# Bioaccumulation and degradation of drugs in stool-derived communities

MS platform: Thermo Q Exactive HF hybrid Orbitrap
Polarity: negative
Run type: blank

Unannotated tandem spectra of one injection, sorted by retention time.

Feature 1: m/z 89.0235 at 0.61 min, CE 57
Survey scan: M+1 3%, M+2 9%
59.964: 20
72.107: 21
78.065: 21
79.111: 27
89.024: 100

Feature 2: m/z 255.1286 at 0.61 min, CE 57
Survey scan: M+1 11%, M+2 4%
57.897: 4
57.975: 23
66.009: 50
99.997: 5
102.034: 5
111.031: 9
143.003: 31
145.105: 5
199.882: 4
255.129: 100

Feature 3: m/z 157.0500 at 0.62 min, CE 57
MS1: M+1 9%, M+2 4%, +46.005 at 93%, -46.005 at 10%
59.013: 26
113.060: 100
119.073: 21
129.055: 26
157.050: 43

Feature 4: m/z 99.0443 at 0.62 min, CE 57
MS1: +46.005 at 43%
76.834: 100

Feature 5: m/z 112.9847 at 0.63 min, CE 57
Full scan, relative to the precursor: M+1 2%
68.995: 100
112.984: 3

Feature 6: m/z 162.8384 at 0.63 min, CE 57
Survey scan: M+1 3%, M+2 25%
92.995: 6
118.992: 7
162.838: 100

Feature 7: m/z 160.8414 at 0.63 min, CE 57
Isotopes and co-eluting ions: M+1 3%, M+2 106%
67.090: 5
99.926: 8
116.928: 23
160.841: 100

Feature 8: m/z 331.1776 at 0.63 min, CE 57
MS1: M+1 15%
51.995: 32
57.904: 35
121.111: 34
215.120: 33
245.166: 83
258.822: 54
331.177: 100

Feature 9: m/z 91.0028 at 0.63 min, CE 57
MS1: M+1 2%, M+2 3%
55.029: 86
57.055: 93
64.010: 90
64.909: 94
65.986: 91
66.053: 98
74.983: 85
80.016: 88
80.097: 85
80.876: 100

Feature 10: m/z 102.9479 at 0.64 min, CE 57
58.928: 56
73.685: 68
81.733: 67
87.925: 100

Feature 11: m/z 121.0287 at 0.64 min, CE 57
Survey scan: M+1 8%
56.056: 15
64.496: 13
71.053: 13
110.681: 13
121.029: 100

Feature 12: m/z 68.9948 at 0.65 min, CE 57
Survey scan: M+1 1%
50.164: 3
52.645: 3
53.439: 3
63.141: 3
68.995: 100

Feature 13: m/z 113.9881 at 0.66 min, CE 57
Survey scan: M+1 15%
55.421: 27
68.995: 100
69.998: 55
76.494: 29

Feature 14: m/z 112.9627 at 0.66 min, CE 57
68.995: 100

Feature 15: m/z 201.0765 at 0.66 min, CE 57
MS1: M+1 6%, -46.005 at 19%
157.086: 56
201.077: 100

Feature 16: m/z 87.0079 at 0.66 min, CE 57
68.047: 87
75.806: 100

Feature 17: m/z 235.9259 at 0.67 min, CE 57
72.445: 67
103.920: 100
111.516: 79
126.338: 70
230.734: 67

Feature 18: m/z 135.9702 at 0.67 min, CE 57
69.043: 22
72.353: 24
98.283: 19
109.770: 23
127.471: 25
131.086: 23
135.970: 100

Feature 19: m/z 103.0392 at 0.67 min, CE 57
62.379: 88
66.317: 88
71.484: 95
71.550: 100
86.125: 95

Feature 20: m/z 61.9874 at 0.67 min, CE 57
61.987: 100

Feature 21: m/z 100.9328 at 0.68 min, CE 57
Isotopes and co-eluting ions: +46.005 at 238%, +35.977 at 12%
67.181: 70
96.354: 69
100.932: 100

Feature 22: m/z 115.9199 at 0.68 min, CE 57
78.786: 6
99.925: 70
106.014: 7
115.920: 100

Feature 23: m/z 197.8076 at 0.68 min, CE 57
61.987: 39
103.976: 20
113.077: 13
160.841: 40
162.838: 100
197.807: 72

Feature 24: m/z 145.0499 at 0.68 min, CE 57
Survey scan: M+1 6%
83.049: 29
99.925: 10
101.060: 100
115.920: 57
145.049: 16

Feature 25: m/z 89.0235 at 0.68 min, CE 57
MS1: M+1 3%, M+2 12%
60.087: 24
62.410: 26
64.141: 27
68.614: 22
71.969: 25
78.608: 25
89.023: 100

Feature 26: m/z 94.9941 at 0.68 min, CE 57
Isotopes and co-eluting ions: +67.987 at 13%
68.538: 19
94.994: 100

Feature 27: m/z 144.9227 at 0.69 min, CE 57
69.957: 11
80.995: 12
83.049: 20
100.952: 11
101.060: 100
115.920: 48

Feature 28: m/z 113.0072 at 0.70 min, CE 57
68.995: 100

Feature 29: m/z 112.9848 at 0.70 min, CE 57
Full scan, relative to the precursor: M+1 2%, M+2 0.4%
68.995: 100
112.985: 4

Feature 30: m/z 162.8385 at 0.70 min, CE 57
100.866: 5
118.992: 9
142.991: 9
162.839: 100

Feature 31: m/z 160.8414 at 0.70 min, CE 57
51.659: 6
74.818: 6
94.166: 6
96.720: 6
116.928: 27
130.553: 6
150.776: 8
160.842: 100

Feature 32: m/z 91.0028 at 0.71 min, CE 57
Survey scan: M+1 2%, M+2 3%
77.071: 71
80.752: 100

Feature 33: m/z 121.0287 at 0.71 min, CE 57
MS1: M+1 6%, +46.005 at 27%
83.855: 15
121.029: 100

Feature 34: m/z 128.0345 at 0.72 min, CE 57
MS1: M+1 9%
104.316: 49
114.643: 49
128.035: 100

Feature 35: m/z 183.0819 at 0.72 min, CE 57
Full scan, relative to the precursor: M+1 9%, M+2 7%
59.060: 7
74.991: 9
94.916: 31
97.044: 8
112.985: 13
115.000: 9
116.995: 12
138.906: 14
139.092: 89
183.082: 100

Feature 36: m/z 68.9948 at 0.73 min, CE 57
68.995: 100

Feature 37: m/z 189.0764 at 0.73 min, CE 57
59.013: 52
71.013: 29
89.912: 13
99.045: 17
100.952: 83
100.968: 22
142.868: 25
144.943: 26
144.958: 100

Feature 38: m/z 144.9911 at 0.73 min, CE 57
56.201: 27
80.995: 39
94.648: 32
115.920: 100
128.714: 34

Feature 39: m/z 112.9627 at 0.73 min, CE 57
68.995: 100

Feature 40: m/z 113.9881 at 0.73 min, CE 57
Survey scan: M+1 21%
68.995: 96
69.998: 100
91.639: 25
98.892: 28

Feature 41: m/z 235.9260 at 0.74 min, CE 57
52.090: 97
59.353: 77
85.183: 96
97.564: 89
105.424: 98
125.686: 91
203.986: 100

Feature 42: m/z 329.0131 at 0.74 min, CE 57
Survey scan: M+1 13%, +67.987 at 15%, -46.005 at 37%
54.793: 58
56.095: 67
70.561: 67
108.587: 59
109.733: 64
122.775: 64
171.625: 60
185.104: 65
239.016: 76
283.005: 100

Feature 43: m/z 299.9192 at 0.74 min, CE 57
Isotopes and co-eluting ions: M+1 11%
68.995: 69
75.094: 27
90.124: 22
112.985: 100
158.925: 28
158.941: 27
255.929: 25

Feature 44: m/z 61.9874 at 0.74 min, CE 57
51.652: 1
61.987: 100

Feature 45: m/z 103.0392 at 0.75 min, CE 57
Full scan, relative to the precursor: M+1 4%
57.034: 100
61.701: 40
62.765: 39
79.160: 36
87.924: 59
97.724: 40
103.039: 94

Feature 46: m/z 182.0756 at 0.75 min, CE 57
68.014: 32
123.046: 18
138.085: 100
182.076: 86

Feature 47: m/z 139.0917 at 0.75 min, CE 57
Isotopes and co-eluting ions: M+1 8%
52.393: 49
77.952: 48
86.112: 43
118.823: 45
139.092: 100

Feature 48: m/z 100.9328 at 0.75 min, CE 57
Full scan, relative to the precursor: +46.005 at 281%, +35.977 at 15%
55.844: 72
74.220: 59
92.622: 72
100.933: 100

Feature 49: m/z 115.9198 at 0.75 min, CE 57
74.820: 9
84.000: 12
99.925: 73
115.920: 100

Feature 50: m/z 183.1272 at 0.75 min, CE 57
136.069: 2
139.066: 2
139.092: 100
139.124: 2
183.130: 1

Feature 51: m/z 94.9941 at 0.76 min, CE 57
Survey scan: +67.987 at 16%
57.324: 11
58.982: 11
83.650: 11
94.994: 100

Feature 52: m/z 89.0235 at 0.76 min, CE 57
59.013: 37
82.020: 34
82.928: 34
89.023: 100

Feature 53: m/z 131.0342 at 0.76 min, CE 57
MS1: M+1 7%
50.265: 4
53.099: 3
77.724: 4
87.044: 100
100.425: 4
113.024: 7
118.459: 5
119.521: 4
131.034: 19

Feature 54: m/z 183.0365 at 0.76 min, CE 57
54.280: 2
57.324: 2
136.069: 3
139.092: 100

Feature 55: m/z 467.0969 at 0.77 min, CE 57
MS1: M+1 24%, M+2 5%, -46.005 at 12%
51.627: 81
70.241: 75
85.820: 86
105.812: 100
122.802: 100
131.513: 80
421.088: 94

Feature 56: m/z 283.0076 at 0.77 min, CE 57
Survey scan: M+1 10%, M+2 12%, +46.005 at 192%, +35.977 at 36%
139.092: 38
168.989: 23
193.984: 22
195.026: 11
211.995: 12
239.017: 100
277.074: 9
283.005: 10

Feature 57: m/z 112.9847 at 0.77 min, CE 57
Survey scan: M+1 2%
68.995: 100
112.985: 3

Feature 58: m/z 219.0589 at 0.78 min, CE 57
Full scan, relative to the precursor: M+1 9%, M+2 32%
52.846: 34
54.849: 39
65.655: 34
66.998: 40
68.417: 33
90.834: 30
183.081: 100

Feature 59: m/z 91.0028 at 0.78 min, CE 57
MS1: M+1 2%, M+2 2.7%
66.932: 77
75.808: 100
77.289: 76

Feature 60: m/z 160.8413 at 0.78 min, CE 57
59.013: 7
69.496: 4
105.655: 4
116.928: 12
117.728: 4
136.410: 4
138.729: 5
145.309: 4
160.842: 100

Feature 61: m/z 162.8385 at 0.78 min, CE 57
61.953: 4
76.074: 4
102.907: 4
118.992: 10
127.098: 4
162.839: 100

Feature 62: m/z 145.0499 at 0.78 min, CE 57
62.942: 24
80.995: 30
87.008: 46
115.919: 100

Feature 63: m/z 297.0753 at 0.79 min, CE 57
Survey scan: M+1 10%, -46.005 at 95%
104.120: 70
165.167: 86
201.772: 98
285.743: 100

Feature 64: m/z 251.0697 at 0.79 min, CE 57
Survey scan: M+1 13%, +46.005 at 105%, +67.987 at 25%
73.033: 9
93.857: 8
139.092: 20
183.082: 100

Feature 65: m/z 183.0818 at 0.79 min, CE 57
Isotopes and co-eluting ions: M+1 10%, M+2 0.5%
58.998: 1
71.995: 1
136.070: 2
139.065: 1
139.092: 77
139.125: 2
183.082: 100

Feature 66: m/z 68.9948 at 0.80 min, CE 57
65.618: 4
68.995: 100

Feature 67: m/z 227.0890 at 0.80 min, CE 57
92.995: 46
165.071: 92
183.081: 100
227.089: 77

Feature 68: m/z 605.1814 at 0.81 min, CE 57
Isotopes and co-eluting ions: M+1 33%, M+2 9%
64.067: 43
194.175: 43
248.170: 48
302.812: 42
421.092: 100

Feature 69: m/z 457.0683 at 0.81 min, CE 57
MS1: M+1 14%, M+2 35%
63.092: 84
86.035: 98
112.112: 99
159.846: 100
187.092: 92
236.982: 92
238.255: 96
299.340: 98
331.354: 92
358.040: 90

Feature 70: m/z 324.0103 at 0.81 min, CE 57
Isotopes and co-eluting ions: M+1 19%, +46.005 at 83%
50.862: 17
64.637: 19
99.925: 95
197.520: 21
221.747: 20
277.000: 100

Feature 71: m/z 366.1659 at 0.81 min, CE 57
88.877: 76
115.326: 85
147.547: 100
248.671: 94
310.646: 99

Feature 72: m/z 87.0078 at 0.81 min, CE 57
76.901: 63
81.461: 85
82.406: 68
84.422: 69
84.523: 71
87.007: 100

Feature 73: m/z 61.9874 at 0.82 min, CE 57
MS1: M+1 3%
55.398: 1
61.987: 100

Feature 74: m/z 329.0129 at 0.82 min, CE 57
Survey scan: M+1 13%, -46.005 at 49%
124.921: 34
148.877: 34
162.893: 48
189.177: 33
239.016: 100
283.007: 46

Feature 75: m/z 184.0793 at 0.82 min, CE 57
139.092: 14
140.095: 100

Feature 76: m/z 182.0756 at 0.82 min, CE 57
52.319: 5
55.298: 5
64.642: 4
100.765: 5
118.451: 5
138.086: 90
182.076: 100

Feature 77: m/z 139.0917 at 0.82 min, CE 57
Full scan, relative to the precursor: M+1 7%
62.655: 13
79.968: 13
89.408: 13
94.658: 12
110.687: 13
139.092: 100

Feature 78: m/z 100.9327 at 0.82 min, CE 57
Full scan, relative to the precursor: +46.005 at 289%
53.443: 67
60.522: 53
64.220: 56
67.726: 61
78.739: 69
100.933: 100

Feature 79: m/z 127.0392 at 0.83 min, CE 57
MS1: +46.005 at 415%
83.049: 100
114.543: 66

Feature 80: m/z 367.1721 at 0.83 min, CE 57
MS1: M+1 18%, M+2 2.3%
74.189: 8
74.351: 7
139.092: 15
183.082: 100
200.217: 8

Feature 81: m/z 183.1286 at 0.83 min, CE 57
58.080: 1
104.934: 1
136.070: 2
139.092: 100
144.112: 1
183.130: 2

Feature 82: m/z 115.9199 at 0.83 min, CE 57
54.023: 8
76.969: 8
83.999: 10
89.112: 10
99.925: 73
115.920: 100

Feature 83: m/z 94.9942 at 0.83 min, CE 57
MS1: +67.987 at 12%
55.116: 28
76.969: 39
94.994: 100

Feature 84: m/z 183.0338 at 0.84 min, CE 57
136.070: 2
139.067: 1
139.092: 100
139.122: 2
165.071: 1

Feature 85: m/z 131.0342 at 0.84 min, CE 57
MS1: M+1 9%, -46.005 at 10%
87.044: 100
88.270: 25
131.035: 29

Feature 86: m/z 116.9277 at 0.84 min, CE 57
73.029: 6
99.925: 64
103.917: 6
116.928: 100

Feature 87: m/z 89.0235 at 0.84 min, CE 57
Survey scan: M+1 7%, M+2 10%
59.984: 32
89.024: 100

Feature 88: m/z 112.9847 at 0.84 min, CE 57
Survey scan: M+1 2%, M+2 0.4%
68.995: 100
112.985: 4

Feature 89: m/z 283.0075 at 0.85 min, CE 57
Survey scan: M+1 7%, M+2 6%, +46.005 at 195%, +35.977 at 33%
128.994: 12
139.092: 43
168.989: 18
193.985: 30
239.017: 100
283.007: 15

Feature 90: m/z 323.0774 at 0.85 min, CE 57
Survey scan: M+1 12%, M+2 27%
52.937: 46
69.907: 40
74.091: 45
183.081: 100
286.884: 46

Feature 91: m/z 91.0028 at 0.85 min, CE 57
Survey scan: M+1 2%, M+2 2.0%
53.032: 92
55.078: 78
57.982: 100
60.063: 84
62.891: 77
70.094: 75
73.963: 85
74.103: 77
77.941: 81

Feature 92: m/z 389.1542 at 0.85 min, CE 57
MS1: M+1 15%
71.314: 34
71.351: 32
75.809: 38
99.016: 38
104.294: 31
131.526: 39
183.082: 100
217.100: 35

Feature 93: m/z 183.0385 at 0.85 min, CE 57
51.070: 2
57.074: 2
70.978: 2
104.927: 2
136.070: 2
139.092: 100
139.123: 2

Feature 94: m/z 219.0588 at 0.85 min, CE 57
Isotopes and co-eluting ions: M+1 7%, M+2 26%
72.007: 44
75.961: 47
168.982: 53
183.082: 100

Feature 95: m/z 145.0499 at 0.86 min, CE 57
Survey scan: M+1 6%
83.049: 31
87.008: 100
109.122: 10
115.920: 34
127.039: 19

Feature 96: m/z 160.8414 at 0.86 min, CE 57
99.925: 13
116.928: 53
142.924: 9
160.841: 100

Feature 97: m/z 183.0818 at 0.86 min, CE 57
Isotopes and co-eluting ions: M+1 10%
121.889: 3
126.060: 3
132.946: 2
136.070: 3
139.092: 100
181.080: 3
183.082: 90

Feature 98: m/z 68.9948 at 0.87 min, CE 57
65.930: 3
68.995: 100

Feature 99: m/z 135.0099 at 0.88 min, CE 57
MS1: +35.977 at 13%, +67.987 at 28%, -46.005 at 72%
55.481: 100
70.925: 94
91.850: 97
115.619: 99

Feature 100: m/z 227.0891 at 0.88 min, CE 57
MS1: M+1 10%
92.995: 71
118.141: 42
147.058: 42
162.998: 46
165.071: 81
183.082: 100
227.090: 47

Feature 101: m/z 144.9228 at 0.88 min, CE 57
53.041: 13
73.919: 13
83.049: 35
87.008: 100
99.925: 23
115.920: 53

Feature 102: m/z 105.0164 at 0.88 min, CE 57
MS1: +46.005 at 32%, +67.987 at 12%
50.307: 79
65.589: 100

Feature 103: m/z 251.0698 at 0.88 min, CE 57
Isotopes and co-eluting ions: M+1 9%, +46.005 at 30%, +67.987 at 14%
70.428: 20
75.794: 19
93.747: 20
139.092: 20
183.082: 100

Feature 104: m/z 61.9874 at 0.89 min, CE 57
61.987: 100

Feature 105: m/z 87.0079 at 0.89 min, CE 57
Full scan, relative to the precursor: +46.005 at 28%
53.978: 77
87.008: 100

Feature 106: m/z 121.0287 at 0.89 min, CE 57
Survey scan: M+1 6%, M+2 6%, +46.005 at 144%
50.091: 14
69.785: 13
121.029: 100

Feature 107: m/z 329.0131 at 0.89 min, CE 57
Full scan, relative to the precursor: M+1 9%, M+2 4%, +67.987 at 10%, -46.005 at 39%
66.132: 72
149.402: 89
210.579: 81
283.005: 100

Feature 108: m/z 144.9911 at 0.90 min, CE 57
83.049: 19
87.008: 100
99.925: 24
115.920: 85
127.039: 17

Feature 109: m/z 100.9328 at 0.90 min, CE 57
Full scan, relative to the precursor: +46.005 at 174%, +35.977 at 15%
77.083: 39
80.930: 49
100.933: 100

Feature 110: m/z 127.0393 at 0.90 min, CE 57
67.903: 53
80.453: 48
83.049: 100
94.825: 43

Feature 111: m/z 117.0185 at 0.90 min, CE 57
73.028: 10
99.925: 100
100.925: 4

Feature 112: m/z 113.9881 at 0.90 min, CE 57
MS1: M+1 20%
51.651: 28
56.714: 33
68.995: 100
69.998: 79
77.403: 29
81.635: 35
85.595: 32

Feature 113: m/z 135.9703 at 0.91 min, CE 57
79.999: 19
84.045: 20
89.927: 19
135.970: 100

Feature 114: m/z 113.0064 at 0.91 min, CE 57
68.995: 100

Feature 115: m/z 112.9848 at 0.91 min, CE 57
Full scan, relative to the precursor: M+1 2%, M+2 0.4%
68.995: 100
112.985: 4

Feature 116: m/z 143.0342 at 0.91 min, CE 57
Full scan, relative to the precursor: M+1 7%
82.016: 46
87.943: 51
99.044: 100

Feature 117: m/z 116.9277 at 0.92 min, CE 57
58.944: 4
73.029: 6
99.925: 70
100.925: 4
116.928: 100

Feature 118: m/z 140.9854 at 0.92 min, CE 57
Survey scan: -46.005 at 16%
54.061: 85
58.009: 79
66.918: 87
83.086: 100
116.129: 93
124.016: 93
